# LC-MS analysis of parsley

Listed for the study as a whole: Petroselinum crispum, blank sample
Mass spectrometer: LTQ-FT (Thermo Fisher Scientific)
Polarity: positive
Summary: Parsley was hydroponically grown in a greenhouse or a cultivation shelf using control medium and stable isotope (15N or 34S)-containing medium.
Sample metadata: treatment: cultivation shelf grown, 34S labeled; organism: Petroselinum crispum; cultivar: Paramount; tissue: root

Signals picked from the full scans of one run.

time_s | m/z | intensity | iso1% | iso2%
5845 | 877.6027 | 1.2e5 | 53 | 9
5845 | 471.3638 | 9.2e4 | 23 | 2
5845 | 632.4341 | 7.9e4 | 29 | 4
5845 | 513.3749 | 6.3e4 | 28 | -
5845 | 572.4121 | 5.9e4 | 28 | 4
5845 | 489.3746 | 5.5e4 | 24 | 2
5845 | 817.5811 | 4.5e4 | 47 | 6
5845 | 245.1907 | 4.4e4 | 11 | -
5845 | 591.4071 | 4.1e4 | 26 | 5
5845 | 944.7217 | 3.7e4 | 55 | 12
5845 | 843.6730 | 3.6e4 | 46 | 10
5845 | 573.3967 | 2.8e4 | 32 | -
5845 | 424.2864 | 1.6e4 | 19 | -
5848 | 389.2488 | 6.1e4 | 17 | -
5855 | 205.1956 | 2.3e4 | 10 | -
5863 | 327.2724 | 9.7e4 | - | -
5863 | 403.2342 | 4.3e4 | 13 | -
5863 | 205.1956 | 2.6e4 | 8 | -
5876 | 803.3902 | 1.7e4 | 30 | 8
5895 | 600.4208 | 2.1e4 | 32 | 6
5906 | 489.2294 | 8.2e4 | 21 | 2
5906 | 520.2721 | 5.4e4 | 21 | 2
5906 | 282.2801 | 3.1e4 | - | -
5906 | 506.2565 | 2.5e4 | 14 | -
5906 | 527.1862 | 2.2e4 | 18 | -
5919 | 282.2802 | 4.4e4 | - | -
5919 | 339.2334 | 1.7e4 | 14 | -
5948 | 463.1330 | 2.6e4 | 18 | 12
5953 | 445.1216 | 1.1e5 | 23 | 12
5958 | 282.2799 | 7.9e4 | - | -
5960 | 599.4120 | 8.3e4 | - | -
5960 | 1250.1585 | 3.6e4 | 102 | -
5960 | 640.5632 | 3.5e4 | - | -
5960 | 641.5754 | 3.0e4 | 27 | 43
5960 | 645.5974 | 1.9e4 | - | -
5962 | 369.1708 | 9.2e4 | 17 | -
5962 | 681.4578 | 3.2e4 | 26 | -
5962 | 268.1987 | 1.6e4 | - | -
5964 | 233.0451 | 4.0e4 | - | -
5964 | 668.6021 | 2.0e4 | 55 | -
5966 | 489.3741 | 7.7e4 | - | -
5966 | 640.5720 | 4.2e4 | - | -
5966 | 613.8391 | 2.3e4 | - | -
5966 | 581.5336 | 2.2e4 | - | -
5966 | 552.4606 | 2.0e4 | - | -
5966 | 666.5830 | 1.9e4 | 54 | -
5966 | 649.9459 | 1.8e4 | - | -
5966 | 690.5657 | 1.8e4 | - | -
5966 | 480.3990 | 1.6e4 | - | -
5968 | 282.2799 | 8.4e4 | 15 | -
5968 | 1095.9400 | 4.6e4 | 87 | 42
5968 | 1027.8369 | 4.4e4 | 73 | -
5968 | 600.4157 | 2.6e4 | - | -
5968 | 826.6848 | 2.5e4 | - | -
5968 | 885.6973 | 2.4e4 | 67 | 26
5968 | 779.5923 | 2.3e4 | 59 | -
5968 | 738.5335 | 2.1e4 | 59 | -
5968 | 526.1408 | 2.0e4 | - | -
5968 | 641.4882 | 2.0e4 | 55 | -
5968 | 967.4150 | 2.0e4 | - | -
5968 | 783.6150 | 2.0e4 | 53 | -
5968 | 614.7385 | 1.9e4 | - | -
5968 | 588.4831 | 1.9e4 | 42 | -
5968 | 677.0202 | 1.6e4 | - | -
5968 | 673.2170 | 1.6e4 | - | -
5970 | 697.5112 | 8.7e4 | 52 | 15
5970 | 923.7120 | 5.7e4 | 56 | 28
5970 | 870.7672 | 4.8e4 | - | -
5970 | 512.3770 | 4.8e4 | 37 | -
5970 | 453.3426 | 4.2e4 | 37 | -
5970 | 268.2098 | 3.8e4 | 30 | -
5970 | 373.2538 | 3.1e4 | 23 | -
5970 | 535.4072 | 2.8e4 | 38 | -
5970 | 964.8193 | 2.7e4 | 21 | -
5970 | 268.1990 | 2.7e4 | 22 | -
5970 | 517.7150 | 2.6e4 | - | -
5970 | 667.5279 | 2.6e4 | 42 | -
5970 | 599.4274 | 2.5e4 | 44 | -
5970 | 562.9506 | 2.5e4 | - | -
5970 | 962.2373 | 2.4e4 | - | -
5970 | 519.2102 | 2.3e4 | 30 | -
5970 | 1113.9511 | 2.0e4 | 74 | 44
5970 | 355.2434 | 1.9e4 | - | -
5970 | 1255.0166 | 1.9e4 | 40 | -
5970 | 516.9707 | 1.9e4 | - | -
5970 | 959.6688 | 1.9e4 | - | -
5970 | 1120.6001 | 1.8e4 | - | -
5970 | 1124.1036 | 1.7e4 | - | -
5970 | 255.2115 | 1.6e4 | - | -
5970 | 1127.6292 | 1.6e4 | - | -
5971 | 679.5271 | 9.6e4 | 45 | -
5971 | 553.4179 | 3.6e4 | 33 | -
5971 | 697.4860 | 3.2e4 | 53 | -
5971 | 530.4015 | 2.3e4 | 37 | -
5971 | 443.3689 | 2.0e4 | 35 | -
5971 | 562.0704 | 1.8e4 | - | -
5971 | 490.3780 | 1.8e4 | - | -
5971 | 800.6781 | 1.7e4 | 53 | -
5973 | 286.2173 | 8.6e4 | 13 | -
5973 | 941.7231 | 8.3e4 | 67 | 22
5973 | 659.5223 | 4.7e4 | 51 | 18
5973 | 571.4568 | 2.7e4 | - | -
5973 | 581.5161 | 2.7e4 | - | -
5973 | 552.4422 | 2.5e4 | - | -
5973 | 843.0915 | 2.4e4 | - | -
5973 | 690.5447 | 2.3e4 | - | -
5973 | 526.1355 | 2.3e4 | - | -
5973 | 750.2008 | 2.0e4 | - | -
5973 | 641.4907 | 2.0e4 | - | -
5973 | 480.3863 | 1.9e4 | - | -
5973 | 641.4968 | 1.8e4 | - | -
5973 | 747.0831 | 1.7e4 | - | -
5973 | 561.1931 | 1.7e4 | - | -
5973 | 560.3185 | 1.7e4 | - | -
5973 | 612.6435 | 1.6e4 | - | -
5977 | 613.8022 | 2.2e4 | - | -
5977 | 581.4981 | 2.0e4 | - | -
5977 | 552.4247 | 1.9e4 | - | -
5977 | 649.9064 | 1.9e4 | - | -
5977 | 526.1198 | 1.8e4 | - | -
5978 | 428.3391 | 4.4e4 | - | -
5978 | 613.8118 | 2.2e4 | - | -
5978 | 581.5071 | 1.9e4 | - | -
5978 | 552.4325 | 1.8e4 | - | -
5978 | 526.1270 | 1.7e4 | - | -
5978 | 690.5350 | 1.7e4 | - | -
5978 | 649.9170 | 1.6e4 | - | -
5980 | 372.3304 | 8.9e4 | 15 | -
5980 | 869.7644 | 8.7e4 | - | -
5980 | 795.6121 | 6.7e4 | 45 | 8
5980 | 484.4023 | 1.8e4 | - | -
5982 | 327.2724 | 1.0e5 | 15 | -
5982 | 529.2611 | 2.2e4 | 33 | -
5984 | 951.8480 | 5.5e4 | 69 | 11
5984 | 1252.1641 | 1.8e4 | - | -
5987 | 342.2564 | 6.7e4 | - | -
5987 | 581.4596 | 1.8e4 | 37 | -
5994 | 649.5621 | 1.1e5 | 38 | 3
5994 | 961.8502 | 2.6e4 | 56 | 23
5996 | 355.2858 | 2.4e4 | 13 | -
6003 | 328.2859 | 3.5e4 | - | -
6006 | 282.2801 | 7.9e4 | - | -
6006 | 473.3800 | 3.7e4 | 23 | 16
6008 | 516.4223 | 8.3e4 | 25 | -
6008 | 327.2727 | 4.9e4 | - | -
6008 | 703.5853 | 3.3e4 | 41 | 8
6008 | 701.5702 | 2.4e4 | 36 | -
6008 | 457.3850 | 1.9e4 | 30 | -
6010 | 229.1958 | 4.5e4 | 13 | -
6013 | 651.1598 | 5.0e4 | - | -
6015 | 449.2919 | 4.8e4 | 19 | -
6017 | 556.4027 | 7.0e4 | 22 | -
6017 | 603.4190 | 4.5e4 | 26 | 5
6020 | 339.1604 | 4.7e4 | 14 | -
6022 | 971.5157 | 3.3e4 | - | -
6029 | 619.4503 | 1.2e5 | 30 | 3
6029 | 661.3889 | 2.3e4 | - | -
6032 | 393.2441 | 2.9e4 | - | -
6035 | 623.2539 | 1.9e4 | 21 | -
6037 | 344.3171 | 7.6e4 | 10 | -
6037 | 434.2469 | 7.0e4 | 17 | -
6037 | 538.3916 | 4.2e4 | 22 | -
6039 | 621.3922 | 3.0e4 | 23 | -
6044 | 467.2814 | 6.6e4 | - | -
6046 | 286.2176 | 3.7e4 | 11 | -
6053 | 551.3513 | 9.6e4 | 25 | 3
6053 | 489.2637 | 8.3e4 | 13 | -
6053 | 207.1023 | 3.6e4 | 11 | -
6053 | 411.2552 | 3.3e4 | 18 | -
6053 | 723.5434 | 2.9e4 | 49 | -
6053 | 971.5158 | 2.2e4 | 49 | 12
6053 | 434.2713 | 1.7e4 | 21 | -
6056 | 631.1183 | 1.8e4 | 34 | 25
6058 | 391.2650 | 3.1e4 | 14 | -
6060 | 355.2286 | 2.1e4 | 11 | -
6063 | 526.4346 | 4.0e4 | 19 | -
6065 | 306.2439 | 2.7e4 | - | -
6065 | 426.3024 | 1.7e4 | 25 | -
6067 | 409.2758 | 8.4e4 | 16 | -
6067 | 280.2647 | 2.4e4 | 18 | -
6067 | 440.3185 | 1.9e4 | 15 | -
6070 | 592.5522 | 6.0e4 | 17 | 3
6072 | 485.3439 | 7.4e4 | 13 | 2
6072 | 559.3220 | 7.3e4 | 22 | 3
6072 | 306.2440 | 5.9e4 | 10 | -
6072 | 338.2706 | 3.0e4 | 9 | -
6075 | 603.4194 | 5.7e4 | 24 | -
6075 | 482.4080 | 4.0e4 | - | -
6079 | 623.2535 | 8.4e4 | 16 | -
6086 | 447.2550 | 6.0e4 | 20 | -
6086 | 937.8690 | 4.3e4 | 56 | 15
6086 | 375.2699 | 2.1e4 | 15 | -
6086 | 203.1800 | 2.0e4 | - | -
6086 | 1250.1648 | 1.8e4 | 84 | 44
6089 | 327.2729 | 2.2e4 | - | -
6089 | 951.8507 | 1.7e4 | 70 | 34
6093 | 535.3446 | 9.4e4 | 26 | 2
6096 | 603.4193 | 5.8e4 | 20 | 3
6106 | 389.2494 | 2.2e4 | 15 | -
6108 | 482.4078 | 4.0e4 | 12 | -
6108 | 679.4366 | 3.8e4 | 25 | -
6118 | 503.3548 | 5.4e4 | 24 | -
6118 | 438.3813 | 2.4e4 | 13 | -
6120 | 391.2650 | 3.4e4 | 11 | -
6153 | 603.4195 | 3.7e4 | 22 | 4
6158 | 352.3225 | 9.6e4 | 15 | -
6158 | 554.1793 | 7.4e4 | 30 | 16
6158 | 519.1417 | 4.9e4 | 18 | 17
6158 | 538.3922 | 4.7e4 | 25 | -
6158 | 664.6109 | 2.2e4 | 30 | -
6158 | 371.1031 | 1.9e4 | 8 | 10
6158 | 568.1955 | 1.9e4 | 20 | 13
6158 | 575.1088 | 1.9e4 | 21 | 22
6168 | 491.3184 | 5.9e4 | 20 | -
6168 | 522.3611 | 5.7e4 | 21 | -
6168 | 536.3769 | 2.6e4 | 27 | -
6168 | 513.3010 | 2.2e4 | 17 | -
6173 | 764.4168 | 6.3e4 | 24 | 4
6173 | 482.3297 | 1.8e4 | - | -
6183 | 873.5883 | 1.9e4 | - | -
6188 | 552.4077 | 1.2e5 | 33 | 2
6188 | 559.3221 | 7.3e4 | 20 | -
6188 | 566.4241 | 2.3e4 | 22 | -
6188 | 543.3481 | 1.7e4 | 20 | -
6193 | 679.4374 | 2.6e4 | 22 | -
6198 | 577.4141 | 3.4e4 | 16 | 3
6204 | 534.3825 | 7.6e4 | 26 | -
6204 | 580.4039 | 3.7e4 | 21 | 3
6204 | 520.3668 | 3.1e4 | 16 | -
6204 | 548.3985 | 1.7e4 | 18 | -
6206 | 594.4193 | 6.3e4 | 28 | 2
6209 | 625.2705 | 3.2e4 | 13 | -
6209 | 205.1959 | 1.7e4 | - | -
6214 | 600.4196 | 1.1e5 | 30 | 3
6214 | 599.4133 | 5.8e4 | - | -
6219 | 609.2747 | 5.3e4 | 16 | -
6222 | 205.1957 | 6.5e4 | 10 | -
6232 | 600.4199 | 1.0e5 | 26 | 2
6237 | 508.3823 | 3.4e4 | - | -
6239 | 459.3285 | 6.4e4 | 20 | -
6244 | 823.5136 | 1.1e5 | 49 | 3
6244 | 463.3347 | 5.4e4 | 16 | -
6247 | 802.5830 | 2.3e4 | 42 | 9
6249 | 527.3163 | 6.5e4 | 25 | -
6249 | 550.3921 | 6.3e4 | 23 | 2
6249 | 543.2903 | 4.4e4 | 21 | -
6249 | 487.3232 | 2.3e4 | - | -
6254 | 454.3338 | 9.7e4 | 25 | 2
6254 | 468.3497 | 7.5e4 | 21 | 2
6254 | 424.2953 | 7.3e4 | 5 | -
6254 | 445.2737 | 2.9e4 | 18 | -
6254 | 461.2479 | 2.9e4 | 13 | -
6262 | 568.5522 | 4.1e4 | 18 | -
6262 | 256.2645 | 3.2e4 | 12 | -
6264 | 205.1958 | 2.2e4 | 18 | -
6267 | 561.3824 | 3.4e4 | 19 | -
6272 | 205.1958 | 4.1e4 | 10 | -
6291 | 594.5685 | 3.8e4 | 24 | 3
6296 | 864.2762 | 8.0e4 | - | -
6296 | 851.2602 | 4.9e4 | 79 | 20
6296 | 866.2757 | 4.6e4 | - | -
6308 | 652.1576 | 3.8e4 | - | -
6311 | 494.8113 | 4.1e4 | 3 | -
